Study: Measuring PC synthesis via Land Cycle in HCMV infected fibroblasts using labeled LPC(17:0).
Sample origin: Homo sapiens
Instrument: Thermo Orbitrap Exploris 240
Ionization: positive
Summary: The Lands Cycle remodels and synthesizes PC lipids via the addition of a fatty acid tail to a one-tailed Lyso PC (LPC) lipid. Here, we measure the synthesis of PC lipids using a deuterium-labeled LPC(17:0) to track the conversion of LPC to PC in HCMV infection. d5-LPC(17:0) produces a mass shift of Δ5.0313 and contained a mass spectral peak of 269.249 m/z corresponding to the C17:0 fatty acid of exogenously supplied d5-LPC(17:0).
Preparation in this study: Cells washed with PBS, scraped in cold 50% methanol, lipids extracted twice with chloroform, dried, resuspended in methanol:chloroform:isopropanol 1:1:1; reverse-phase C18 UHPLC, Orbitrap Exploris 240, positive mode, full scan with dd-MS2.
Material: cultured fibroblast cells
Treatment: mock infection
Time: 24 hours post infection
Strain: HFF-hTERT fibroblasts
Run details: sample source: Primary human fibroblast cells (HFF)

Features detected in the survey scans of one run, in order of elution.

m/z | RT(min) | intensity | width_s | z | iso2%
419.316 | 0.02 | 1.7e5 | 3 | - | -
288.922 | 1.24 | 1.6e5 | 79 | - | -
365.106 | 1.45 | 7.8e4 | 16 | - | -
660.509 | 1.45 | 7.7e4 | 4 | - | -
430.697 | 1.46 | 2.0e5 | 13 | - | -
488.655 | 1.46 | 1.9e5 | 11 | - | -
490.652 | 1.46 | 1.8e5 | 15 | - | -
374.735 | 1.46 | 1.4e5 | 14 | - | -
844.395 | 1.46 | 9.4e4 | 12 | - | -
370.741 | 1.46 | 9.2e4 | 9 | - | -
773.493 | 1.47 | 1.6e5 | 15 | - | -
788.434 | 1.47 | 1.2e5 | 17 | - | -
668.522 | 1.47 | 1.0e5 | 11 | - | -
1302.148 | 1.47 | 9.7e4 | 9 | - | -
722.487 | 1.47 | 9.4e4 | 10 | - | -
782.443 | 1.48 | 6.0e5 | 15 | 1 | -
432.694 | 1.48 | 2.2e5 | 14 | - | -
608.567 | 1.48 | 1.9e5 | 13 | - | -
550.608 | 1.48 | 1.6e5 | 11 | - | -
842.398 | 1.48 | 1.5e5 | 11 | - | -
664.529 | 1.48 | 1.5e5 | 11 | - | -
898.360 | 1.48 | 1.4e5 | 13 | - | -
766.615 | 1.48 | 1.2e5 | 9 | - | -
1295.195 | 1.48 | 1.1e5 | 11 | - | -
1290.241 | 1.48 | 1.0e5 | 10 | - | -
1278.332 | 1.48 | 8.3e4 | 11 | - | -
761.660 | 1.48 | 8.0e4 | 9 | - | -
258.818 | 1.48 | 7.5e4 | 12 | - | -
777.487 | 1.49 | 4.0e5 | 13 | - | -
772.532 | 1.49 | 3.6e5 | 11 | - | -
767.577 | 1.49 | 2.7e5 | 13 | - | -
958.315 | 1.49 | 2.2e5 | 10 | - | -
956.318 | 1.49 | 2.1e5 | 11 | - | -
1312.059 | 1.49 | 1.9e5 | 9 | - | -
666.525 | 1.49 | 1.8e5 | 9 | - | -
781.481 | 1.49 | 1.7e5 | 15 | - | -
256.821 | 1.49 | 1.5e5 | 15 | - | -
954.322 | 1.49 | 1.5e5 | 8 | - | -
546.614 | 1.49 | 1.4e5 | 14 | - | -
1298.154 | 1.49 | 1.4e5 | 14 | - | -
755.669 | 1.49 | 1.4e5 | 13 | - | -
1283.287 | 1.49 | 1.3e5 | 10 | - | -
896.363 | 1.49 | 1.2e5 | 10 | - | -
902.354 | 1.49 | 1.1e5 | 9 | - | -
724.484 | 1.49 | 1.1e5 | 8 | 1 | -
428.700 | 1.49 | 1.1e5 | 8 | - | -
254.824 | 1.49 | 1.0e5 | 14 | - | -
434.691 | 1.49 | 1.0e5 | 13 | - | -
1014.277 | 1.49 | 9.8e4 | 13 | - | -
754.708 | 1.49 | 8.5e4 | 9 | - | -
779.484 | 1.50 | 2.9e5 | 15 | - | -
1310.061 | 1.50 | 2.3e5 | 11 | - | -
1306.068 | 1.50 | 2.3e5 | 10 | - | -
606.570 | 1.50 | 2.1e5 | 16 | - | -
768.538 | 1.50 | 1.7e5 | 15 | - | -
757.666 | 1.50 | 1.6e5 | 13 | - | -
1305.106 | 1.50 | 1.4e5 | 9 | - | -
838.404 | 1.50 | 1.4e5 | 9 | - | -
752.710 | 1.50 | 1.3e5 | 9 | - | -
492.649 | 1.50 | 1.3e5 | 11 | - | -
1291.200 | 1.50 | 1.1e5 | 9 | - | -
1314.055 | 1.50 | 1.0e5 | 10 | - | -
610.564 | 1.50 | 9.9e4 | 15 | - | -
1307.104 | 1.50 | 9.8e4 | 11 | - | -
1276.336 | 1.50 | 8.5e4 | 7 | - | -
962.310 | 1.50 | 8.3e4 | 8 | - | -
784.440 | 1.51 | 4.5e5 | 17 | 1 | -
1308.065 | 1.51 | 2.4e5 | 10 | - | -
840.401 | 1.51 | 1.9e5 | 10 | - | -
900.357 | 1.51 | 1.5e5 | 13 | - | -
1300.151 | 1.51 | 1.4e5 | 9 | - | -
1293.198 | 1.51 | 1.3e5 | 10 | - | -
1299.116 | 1.51 | 1.0e5 | 12 | - | -
780.446 | 1.52 | 4.9e5 | 18 | 1 | -
774.529 | 1.52 | 2.9e5 | 14 | - | -
769.573 | 1.52 | 2.5e5 | 11 | - | -
762.621 | 1.52 | 2.4e5 | 11 | - | -
778.449 | 1.52 | 2.3e5 | 16 | - | -
760.624 | 1.52 | 2.0e5 | 11 | - | -
548.611 | 1.52 | 2.0e5 | 16 | - | -
1303.109 | 1.52 | 1.8e5 | 10 | - | -
1304.071 | 1.52 | 1.5e5 | 11 | - | -
763.583 | 1.52 | 1.5e5 | 11 | - | -
960.312 | 1.52 | 1.5e5 | 11 | - | -
604.572 | 1.52 | 1.4e5 | 15 | - | -
1296.157 | 1.52 | 1.3e5 | 10 | - | -
1288.243 | 1.52 | 1.2e5 | 9 | - | -
1016.274 | 1.52 | 1.1e5 | 11 | - | -
1281.291 | 1.52 | 1.1e5 | 8 | - | -
1018.271 | 1.52 | 1.0e5 | 14 | - | -
778.523 | 1.52 | 9.8e4 | 15 | - | -
747.755 | 1.52 | 9.2e4 | 8 | - | -
1294.160 | 1.52 | 8.3e4 | 10 | - | -
1299.190 | 1.52 | 7.8e4 | 8 | - | -
775.490 | 1.53 | 3.0e5 | 15 | - | -
770.535 | 1.53 | 2.8e5 | 15 | - | -
765.579 | 1.53 | 2.7e5 | 11 | - | -
764.618 | 1.53 | 1.8e5 | 11 | - | -
771.570 | 1.53 | 1.4e5 | 12 | - | -
1286.246 | 1.53 | 1.2e5 | 9 | - | -
759.663 | 1.53 | 1.1e5 | 13 | - | -
1285.285 | 1.53 | 1.1e5 | 8 | - | -
758.627 | 1.53 | 1.0e5 | 11 | - | -
1297.193 | 1.53 | 1.0e5 | 10 | - | -
750.713 | 1.53 | 9.6e4 | 9 | - | -
786.437 | 1.54 | 2.6e5 | 18 | - | -
776.526 | 1.54 | 1.6e5 | 15 | - | -
1012.281 | 1.54 | 7.8e4 | 8 | - | -
1301.112 | 1.56 | 1.5e5 | 14 | - | -
283.175 | 1.57 | 1.7e5 | 20 | - | -
372.738 | 1.57 | 1.5e5 | 14 | - | -
344.228 | 1.57 | 1.3e5 | 16 | - | -
297.095 | 1.58 | 1.1e5 | 16 | - | -
388.254 | 1.58 | 1.1e5 | 11 | - | -
290.160 | 1.58 | 8.0e4 | 21 | - | -
299.110 | 1.62 | 9.4e4 | 16 | - | -
255.084 | 1.63 | 1.5e5 | 20 | - | -
241.068 | 1.64 | 1.6e5 | 20 | - | -
424.951 | 1.64 | 1.3e5 | 26 | - | -
403.103 | 1.64 | 1.2e5 | 23 | - | -
359.026 | 1.64 | 1.1e5 | 20 | - | -
327.105 | 1.64 | 1.0e5 | 21 | - | -
237.075 | 1.64 | 9.3e4 | 9 | - | -
662.532 | 1.64 | 8.7e4 | 15 | - | -
327.201 | 1.64 | 8.7e4 | 17 | - | -
341.157 | 1.64 | 7.8e4 | 19 | - | -
210.110 | 1.66 | 7.9e5 | 17 | 1 | -
257.099 | 1.66 | 2.5e5 | 20 | - | -
225.073 | 1.66 | 1.8e5 | 19 | - | -
238.141 | 1.66 | 1.4e5 | 13 | - | -
251.089 | 1.66 | 1.1e5 | 15 | - | -
273.167 | 1.66 | 1.0e5 | 12 | - | -
353.157 | 1.66 | 8.6e4 | 13 | - | -
253.105 | 1.67 | 1.7e5 | 16 | - | -
281.100 | 1.67 | 1.7e5 | 18 | - | -
425.084 | 1.67 | 1.5e5 | 25 | 1 | -
386.290 | 1.67 | 1.3e5 | 20 | - | -
269.100 | 1.67 | 1.3e5 | 20 | - | -
470.114 | 1.67 | 8.5e4 | 23 | - | -
350.969 | 1.68 | 2.4e5 | 21 | 1 | -
370.295 | 1.68 | 2.3e5 | 21 | - | -
239.089 | 1.68 | 1.9e5 | 19 | - | -
281.048 | 1.68 | 1.8e5 | 14 | - | -
267.033 | 1.68 | 1.3e5 | 13 | - | -
309.227 | 1.68 | 1.2e5 | 11 | - | -
224.126 | 1.68 | 1.1e5 | 23 | - | -
209.078 | 1.68 | 1.1e5 | 15 | - | -
252.157 | 1.68 | 1.0e5 | 13 | - | -
253.017 | 1.68 | 8.4e4 | 15 | - | -
243.120 | 1.68 | 7.5e4 | 14 | - | -
356.280 | 1.69 | 9.6e5 | 24 | 1 | -
283.115 | 1.69 | 2.6e5 | 19 | - | -
241.104 | 1.69 | 2.0e5 | 16 | - | -
295.115 | 1.69 | 1.5e5 | 13 | - | -
373.041 | 1.69 | 1.0e5 | 18 | - | -
331.209 | 1.69 | 9.3e4 | 14 | - | -
431.095 | 1.70 | 4.3e5 | 16 | - | -
656.197 | 1.70 | 2.2e5 | 12 | - | -
336.953 | 1.70 | 2.2e5 | 26 | - | -
309.126 | 1.70 | 1.1e5 | 13 | - | -
367.132 | 1.70 | 8.1e4 | 22 | - | -
578.137 | 1.70 | 8.0e4 | 13 | - | -
612.170 | 1.71 | 2.2e5 | 19 | - | -
262.971 | 1.71 | 1.9e5 | 27 | - | -
271.079 | 1.71 | 1.5e5 | 26 | - | -
379.000 | 1.71 | 1.4e5 | 30 | - | -
469.110 | 1.72 | 3.1e5 | 23 | - | -
339.142 | 1.72 | 7.9e4 | 19 | - | -
329.158 | 1.72 | 7.5e4 | 9 | - | -
227.040 | 1.73 | 1.5e5 | 22 | - | -
281.136 | 1.73 | 1.3e5 | 16 | - | -
225.109 | 1.73 | 1.2e5 | 16 | - | -
447.129 | 1.73 | 1.1e5 | 23 | - | -
580.103 | 1.73 | 9.2e4 | 15 | - | -
265.105 | 1.73 | 8.3e4 | 18 | - | -
217.019 | 1.74 | 6.8e5 | 23 | - | -
213.024 | 1.74 | 4.1e5 | 18 | - | -
332.958 | 1.74 | 2.9e5 | 32 | - | -
364.984 | 1.74 | 1.9e5 | 30 | 1 | -
297.131 | 1.74 | 1.6e5 | 18 | - | -
295.064 | 1.74 | 1.3e5 | 11 | - | -
211.094 | 1.74 | 1.2e5 | 15 | - | -
485.008 | 1.74 | 1.1e5 | 16 | - | -
596.200 | 1.74 | 1.0e5 | 11 | - | -
432.098 | 1.74 | 9.8e4 | 20 | - | -
311.147 | 1.74 | 9.5e4 | 16 | - | -
239.125 | 1.74 | 9.2e4 | 6 | - | -
215.040 | 1.74 | 8.9e4 | 20 | - | -
207.102 | 1.74 | 8.5e4 | 13 | - | -
243.016 | 1.74 | 8.1e4 | 16 | - | -
245.078 | 1.75 | 3.4e5 | 16 | 1 | -
276.986 | 1.75 | 2.8e5 | 27 | - | -
387.057 | 1.75 | 1.4e5 | 11 | - | -
217.107 | 1.75 | 1.4e5 | 17 | - | -
470.993 | 1.75 | 1.0e5 | 18 | - | -
218.019 | 1.75 | 9.8e4 | 22 | - | -
320.033 | 1.75 | 9.4e4 | 14 | - | -
241.204 | 1.75 | 8.2e4 | 18 | - | -
420.129 | 1.75 | 7.7e4 | 22 | - | -
460.079 | 1.75 | 7.5e4 | 14 | - | -
384.219 | 1.76 | 8.0e4 | 19 | - | -
266.173 | 1.78 | 3.6e5 | 13 | - | -
201.025 | 1.78 | 1.7e5 | 10 | - | -
232.034 | 1.79 | 1.3e5 | 16 | - | -
306.017 | 1.79 | 9.8e4 | 21 | - | -
319.033 | 1.80 | 5.9e5 | 24 | - | -
245.051 | 1.80 | 5.8e5 | 26 | - | -
333.049 | 1.80 | 5.2e5 | 22 | 1 | -
291.002 | 1.80 | 4.1e5 | 24 | - | -
226.180 | 1.80 | 3.1e5 | 18 | - | -
361.080 | 1.80 | 1.6e5 | 24 | - | -
384.296 | 1.80 | 1.4e5 | 22 | - | -
447.293 | 1.80 | 1.4e5 | 9 | - | -
411.026 | 1.80 | 1.3e5 | 12 | - | -
253.141 | 1.80 | 1.2e5 | 16 | - | -
488.110 | 1.80 | 1.2e5 | 11 | - | -
233.032 | 1.80 | 1.1e5 | 19 | - | -
594.119 | 1.80 | 9.5e4 | 12 | - | -
353.117 | 1.80 | 7.6e4 | 19 | - | -
342.264 | 1.80 | 7.6e4 | 26 | - | -
259.169 | 1.81 | 7.6e5 | 35 | - | -
305.017 | 1.81 | 6.4e5 | 23 | - | -
848.240 | 1.81 | 2.2e5 | 18 | - | -
203.004 | 1.81 | 2.1e5 | 20 | - | -
305.159 | 1.81 | 1.5e5 | 13 | - | -
661.153 | 1.81 | 1.4e5 | 21 | - | -
223.094 | 1.81 | 1.0e5 | 14 | - | -
456.977 | 1.81 | 1.0e5 | 9 | - | -
700.224 | 1.81 | 8.9e4 | 17 | - | -
486.364 | 1.81 | 8.0e4 | 14 | - | -
892.266 | 1.81 | 7.9e4 | 8 | - | -
538.162 | 1.81 | 7.6e4 | 4 | - | -
804.214 | 1.82 | 3.1e5 | 21 | - | -
452.234 | 1.82 | 2.0e5 | 13 | - | -
496.129 | 1.82 | 1.6e5 | 21 | - | -
413.254 | 1.82 | 1.3e5 | 12 | - | -
325.162 | 1.82 | 1.0e5 | 20 | - | -
396.920 | 1.82 | 1.0e5 | 11 | - | -
265.141 | 1.82 | 9.6e4 | 6 | - | -
425.042 | 1.82 | 9.3e4 | 10 | - | -
207.138 | 1.82 | 7.6e4 | 3 | - | -
435.235 | 1.83 | 5.2e5 | 11 | 1 | -
411.238 | 1.83 | 3.1e5 | 18 | - | -
477.226 | 1.83 | 2.3e5 | 14 | - | -
513.137 | 1.83 | 1.1e5 | 17 | - | -
617.127 | 1.84 | 1.8e5 | 15 | - | -
410.935 | 1.84 | 1.2e5 | 21 | - | -
259.154 | 1.84 | 9.3e4 | 9 | - | -
809.169 | 1.84 | 8.4e4 | 10 | - | -
451.230 | 1.86 | 8.0e5 | 14 | - | -
363.178 | 1.86 | 2.7e5 | 15 | - | -
339.180 | 1.86 | 1.5e5 | 22 | - | -
322.937 | 1.86 | 1.2e5 | 23 | - | -
432.126 | 1.86 | 1.0e5 | 4 | - | -
270.243 | 1.86 | 8.6e4 | 6 | - | -
318.942 | 1.87 | 2.2e5 | 25 | 1 | -
805.217 | 1.87 | 1.6e5 | 9 | - | -
237.076 | 1.87 | 1.1e5 | 18 | - | -
407.031 | 1.87 | 8.6e4 | 16 | - | -
321.030 | 1.87 | 8.3e4 | 14 | - | -
429.248 | 1.88 | 4.3e5 | 21 | 1 | -
309.131 | 1.88 | 2.3e5 | 12 | - | -
461.232 | 1.88 | 1.7e5 | 10 | 1 | -
441.225 | 1.88 | 1.5e5 | 11 | - | -
406.280 | 1.88 | 1.5e5 | 20 | - | -
464.155 | 1.88 | 9.5e4 | 10 | - | -
415.088 | 1.88 | 9.4e4 | 13 | - | -
423.214 | 1.88 | 9.0e4 | 23 | - | -
455.245 | 1.88 | 7.7e4 | 11 | - | -
433.220 | 1.89 | 1.2e5 | 8 | - | -
437.214 | 1.89 | 8.7e4 | 8 | - | -
446.275 | 1.90 | 1.2e5 | 13 | - | -
310.236 | 1.90 | 1.1e5 | 7 | - | -
568.145 | 1.90 | 9.3e4 | 14 | - | -
354.262 | 1.90 | 8.4e4 | 6 | - | -
247.107 | 1.90 | 8.0e4 | 4 | - | -
274.274 | 1.91 | 3.7e5 | 6 | 1 | -
347.064 | 1.91 | 3.5e5 | 30 | - | -
596.200 | 1.91 | 1.1e5 | 5 | - | -
383.243 | 1.91 | 7.7e4 | 12 | - | -
453.106 | 1.92 | 2.1e5 | 17 | - | -
209.117 | 1.92 | 1.9e5 | 14 | - | -
237.112 | 1.92 | 1.6e5 | 13 | - | -
293.174 | 1.92 | 1.5e5 | 10 | - | -
267.157 | 1.92 | 1.3e5 | 5 | - | -
317.172 | 1.92 | 1.2e5 | 4 | - | -
439.057 | 1.92 | 9.2e4 | 17 | - | -
395.243 | 1.93 | 2.8e5 | 14 | - | -
311.185 | 1.94 | 1.1e6 | 10 | 1 | -
474.147 | 1.94 | 4.8e5 | 23 | - | -
495.126 | 1.94 | 4.8e5 | 21 | - | -
333.167 | 1.94 | 4.7e5 | 6 | - | -
346.974 | 1.94 | 3.2e5 | 26 | - | -
996.256 | 1.94 | 2.7e5 | 8 | 1 | -
1040.282 | 1.94 | 2.2e5 | 11 | - | -
505.335 | 1.94 | 1.9e5 | 3 | - | -
438.967 | 1.94 | 1.4e5 | 8 | - | -
472.271 | 1.94 | 1.3e5 | 21 | - | -
221.117 | 1.94 | 1.2e5 | 15 | - | -
237.185 | 1.94 | 1.2e5 | 6 | - | -
489.226 | 1.94 | 1.1e5 | 9 | - | -
755.252 | 1.95 | 2.1e5 | 13 | - | -
484.270 | 1.95 | 1.2e5 | 6 | - | -
488.247 | 1.96 | 4.3e5 | 8 | - | -
380.251 | 1.96 | 1.9e5 | 3 | - | -
498.304 | 1.96 | 1.7e5 | 8 | - | -
447.243 | 1.96 | 1.6e5 | 8 | - | -
310.134 | 1.96 | 1.5e5 | 16 | - | -
503.259 | 1.96 | 1.4e5 | 8 | - | -
760.189 | 1.96 | 1.3e5 | 26 | - | -
391.285 | 1.96 | 8.9e4 | 12 | - | -
219.175 | 1.97 | 2.6e5 | 10 | - | -
393.016 | 1.97 | 1.7e5 | 25 | - | -
460.214 | 1.97 | 1.6e5 | 6 | - | -
815.491 | 1.97 | 1.5e5 | 9 | - | -
409.222 | 1.97 | 1.0e5 | 11 | - | -
477.199 | 1.98 | 1.9e5 | 11 | - | -
369.152 | 1.98 | 1.4e5 | 9 | - | -
498.379 | 1.99 | 1.2e6 | 41 | - | -
490.171 | 1.99 | 7.3e5 | 23 | - | -
311.130 | 1.99 | 6.5e5 | 11 | - | -
483.292 | 1.99 | 6.5e5 | 11 | - | -
524.375 | 1.99 | 6.2e5 | 11 | - | -
461.210 | 1.99 | 6.1e5 | 11 | 1 | -
435.214 | 1.99 | 4.3e5 | 21 | - | -
454.297 | 1.99 | 3.2e5 | 7 | - | -
417.225 | 1.99 | 2.2e5 | 9 | - | -
482.328 | 1.99 | 1.9e5 | 4 | - | -
458.292 | 1.99 | 1.7e5 | 8 | - | -
459.252 | 1.99 | 1.7e5 | 6 | - | -
260.173 | 1.99 | 1.6e5 | 12 | - | -
849.242 | 1.99 | 1.3e5 | 11 | - | -
613.178 | 1.99 | 1.3e5 | 8 | - | -
847.351 | 1.99 | 1.3e5 | 9 | - | -
467.074 | 1.99 | 8.9e4 | 6 | - | -
295.190 | 1.99 | 8.7e4 | 13 | - | -
259.154 | 1.99 | 8.4e4 | 4 | - | -
444.240 | 2.00 | 9.0e5 | 14 | - | -
490.247 | 2.00 | 1.6e5 | 8 | - | -
379.248 | 2.01 | 3.7e5 | 29 | - | -
349.123 | 2.01 | 2.8e5 | 11 | - | -
502.385 | 2.01 | 1.7e5 | 19 | - | -
418.259 | 2.02 | 1.3e5 | 10 | - | -
304.300 | 2.03 | 2.6e5 | 9 | - | -
525.379 | 2.03 | 1.6e5 | 35 | - | -
559.425 | 2.04 | 1.0e6 | 29 | - | -
489.243 | 2.04 | 5.8e5 | 16 | - | -
541.394 | 2.04 | 3.5e5 | 8 | - | -
483.352 | 2.04 | 3.3e5 | 11 | - | -
491.174 | 2.04 | 2.8e5 | 13 | - | -
305.159 | 2.04 | 1.9e5 | 4 | - | -
510.360 | 2.04 | 1.5e5 | 12 | - | -
336.953 | 2.04 | 1.3e5 | 13 | - | -
488.191 | 2.04 | 1.3e5 | 5 | - | -
527.299 | 2.04 | 1.2e5 | 11 | - | -
412.241 | 2.04 | 9.6e4 | 4 | - | -
280.263 | 2.04 | 9.5e4 | 4 | - | -
528.295 | 2.05 | 1.2e5 | 21 | - | -
425.311 | 2.06 | 2.0e5 | 25 | - | -
466.314 | 2.06 | 1.7e5 | 5 | - | -
240.232 | 2.06 | 1.3e5 | 23 | - | -
338.267 | 2.08 | 1.8e5 | 8 | - | -
461.231 | 2.08 | 7.6e4 | 9 | - | -
343.295 | 2.09 | 3.2e5 | 7 | - | -
391.284 | 2.09 | 1.3e5 | 16 | - | -
433.220 | 2.09 | 1.1e5 | 6 | - | -
201.025 | 2.09 | 8.5e4 | 6 | - | -
409.222 | 2.09 | 7.8e4 | 6 | - | -
530.238 | 2.10 | 6.5e5 | 11 | - | -
499.382 | 2.10 | 3.5e5 | 36 | - | -
484.363 | 2.10 | 1.8e5 | 31 | - | -
523.379 | 2.10 | 1.7e5 | 6 | - | -
516.223 | 2.10 | 1.3e5 | 4 | - | -
214.253 | 2.10 | 9.5e4 | 7 | - | -
411.026 | 2.10 | 8.4e4 | 6 | - | -
237.185 | 2.10 | 7.7e4 | 13 | - | -
384.296 | 2.10 | 7.7e4 | 8 | - | -
952.229 | 2.11 | 1.1e5 | 7 | - | -
404.124 | 2.12 | 2.6e5 | 26 | - | -
355.070 | 2.13 | 1.2e5 | 11 | - | -
465.032 | 2.14 | 1.0e5 | 10 | - | -
847.351 | 2.14 | 8.5e4 | 8 | - | -
835.184 | 2.15 | 1.8e5 | 15 | - | -
312.133 | 2.15 | 1.2e5 | 7 | - | -
295.227 | 2.15 | 9.5e4 | 11 | - | -
835.239 | 2.15 | 8.8e4 | 7 | - | -
533.251 | 2.15 | 8.1e4 | 8 | - | -
250.186 | 2.16 | 1.2e5 | 4 | - | -
367.269 | 2.16 | 1.0e5 | 5 | - | -
772.275 | 2.16 | 8.5e4 | 4 | - | -
408.077 | 2.18 | 8.9e5 | 33 | 1 | -
207.065 | 2.18 | 9.4e4 | 6 | - | -
456.332 | 2.19 | 2.0e5 | 19 | - | -
544.405 | 2.19 | 1.5e5 | 31 | - | -
1232.325 | 2.19 | 1.3e5 | 14 | - | -
406.280 | 2.19 | 1.3e5 | 5 | - | -
404.207 | 2.19 | 8.1e4 | 5 | - | -
249.182 | 2.20 | 5.9e5 | 11 | - | -
531.242 | 2.20 | 2.0e5 | 7 | - | -
560.427 | 2.21 | 1.9e5 | 30 | - | -
